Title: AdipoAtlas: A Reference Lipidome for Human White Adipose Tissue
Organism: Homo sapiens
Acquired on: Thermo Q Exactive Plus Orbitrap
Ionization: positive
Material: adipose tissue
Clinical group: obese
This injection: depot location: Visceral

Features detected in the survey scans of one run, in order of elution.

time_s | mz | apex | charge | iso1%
410 | 740.556 | 6.2e5 | - | -
410 | 734.604 | 5.8e5 | - | -
410 | 351.001 | 5.2e5 | - | -
410 | 398.762 | 4.9e5 | 2 | 50
410 | 202.975 | 4.8e5 | - | -
410 | 726.504 | 4.6e5 | 1 | 51
412 | 161.082 | 1.1e6 | - | -
412 | 202.109 | 4.8e5 | - | -
412 | 692.559 | 1.5e6 | 1 | 48
413 | 678.507 | 1.9e6 | 1 | 39
413 | 158.012 | 1.6e6 | - | -
413 | 183.062 | 5.4e5 | - | -
416 | 180.978 | 2.1e6 | - | -
416 | 262.982 | 1.3e6 | - | -
416 | 222.005 | 1.3e6 | - | -
416 | 518.317 | 1.3e6 | 2 | 41
416 | 496.304 | 6.2e5 | - | -
416 | 344.985 | 6.0e5 | - | -
416 | 280.954 | 5.7e5 | - | -
416 | 198.989 | 4.7e5 | - | -
416 | 184.145 | 4.7e5 | - | -
416 | 151.098 | 1.6e6 | - | -
416 | 165.114 | 1.1e6 | - | -
416 | 167.093 | 6.5e5 | - | -
417 | 216.085 | 2.7e6 | - | -
417 | 161.082 | 1.6e6 | - | -
417 | 175.098 | 9.4e5 | - | -
417 | 202.109 | 5.9e5 | 1 | 12
417 | 179.093 | 1.2e6 | - | -
417 | 152.082 | 9.8e5 | - | -
417 | 223.064 | 6.0e5 | - | -
419 | 151.098 | 1.6e6 | - | -
420 | 214.085 | 5.0e5 | - | -
422 | 344.985 | 5.2e5 | - | -
422 | 186.996 | 3.5e6 | 1 | 5
422 | 268.999 | 2.6e6 | - | -
422 | 222.005 | 1.5e6 | - | -
422 | 262.982 | 1.5e6 | 1 | 6
422 | 284.972 | 7.0e5 | - | -
422 | 280.954 | 5.7e5 | - | -
424 | 161.082 | 1.4e6 | - | -
424 | 165.077 | 1.2e6 | - | -
424 | 156.077 | 4.8e5 | - | -
427 | 157.975 | 3.1e6 | 1 | 5
427 | 158.013 | 2.0e6 | - | -
427 | 175.985 | 7.4e5 | - | -
427 | 158.973 | 7.3e5 | - | -
428 | 151.098 | 1.5e6 | - | -
428 | 184.145 | 5.9e5 | - | -
428 | 164.921 | 5.6e5 | - | -
428 | 280.954 | 5.1e5 | - | -
428 | 735.573 | 4.6e5 | - | -
428 | 268.999 | 2.9e6 | - | -
428 | 165.051 | 2.3e6 | 1 | 6
428 | 760.586 | 2.3e6 | 1 | 44
428 | 758.570 | 2.0e6 | 1 | 39
428 | 222.005 | 1.9e6 | 1 | 6
428 | 180.979 | 1.9e6 | 1 | 5
428 | 153.114 | 1.8e6 | - | -
428 | 540.331 | 1.8e6 | 2 | 52
428 | 262.982 | 1.5e6 | - | -
428 | 199.039 | 1.4e6 | - | -
428 | 199.999 | 1.2e6 | - | -
428 | 518.318 | 1.0e6 | 2 | 70
428 | 165.114 | 9.4e5 | 1 | 10
428 | 732.554 | 8.7e5 | 1 | 33
428 | 284.972 | 8.7e5 | - | -
428 | 211.013 | 8.5e5 | - | -
428 | 786.601 | 8.1e5 | - | -
428 | 167.129 | 6.7e5 | - | -
428 | 183.062 | 6.0e5 | 1 | 13
428 | 753.613 | 6.0e5 | 1 | 49
428 | 782.568 | 6.0e5 | - | -
428 | 158.154 | 5.8e5 | 1 | 13
428 | 202.969 | 5.8e5 | - | -
428 | 222.055 | 5.2e5 | - | -
428 | 344.985 | 4.8e5 | - | -
430 | 216.085 | 2.8e6 | - | -
430 | 223.064 | 7.2e5 | 1 | 6
430 | 202.109 | 5.1e5 | 1 | 9
431 | 152.082 | 7.4e5 | - | -
432 | 165.051 | 2.4e6 | 1 | 6
432 | 222.005 | 1.5e6 | 1 | 9
432 | 262.982 | 1.3e6 | - | -
432 | 758.570 | 1.2e6 | 1 | 50
433 | 186.996 | 2.4e6 | - | -
433 | 180.979 | 2.1e6 | - | -
433 | 151.098 | 1.9e6 | - | -
433 | 268.999 | 1.9e6 | - | -
433 | 540.331 | 1.5e6 | 2 | 48
433 | 760.586 | 1.4e6 | 1 | 43
433 | 518.318 | 1.3e6 | 2 | 47
433 | 192.125 | 8.3e5 | - | -
433 | 284.973 | 6.7e5 | - | -
433 | 184.145 | 6.1e5 | - | -
433 | 734.570 | 5.9e5 | 1 | 47
433 | 786.601 | 4.9e5 | 1 | 48
433 | 170.129 | 4.8e5 | - | -
433 | 732.554 | 4.6e5 | 1 | 40
434 | 161.082 | 1.7e6 | - | -
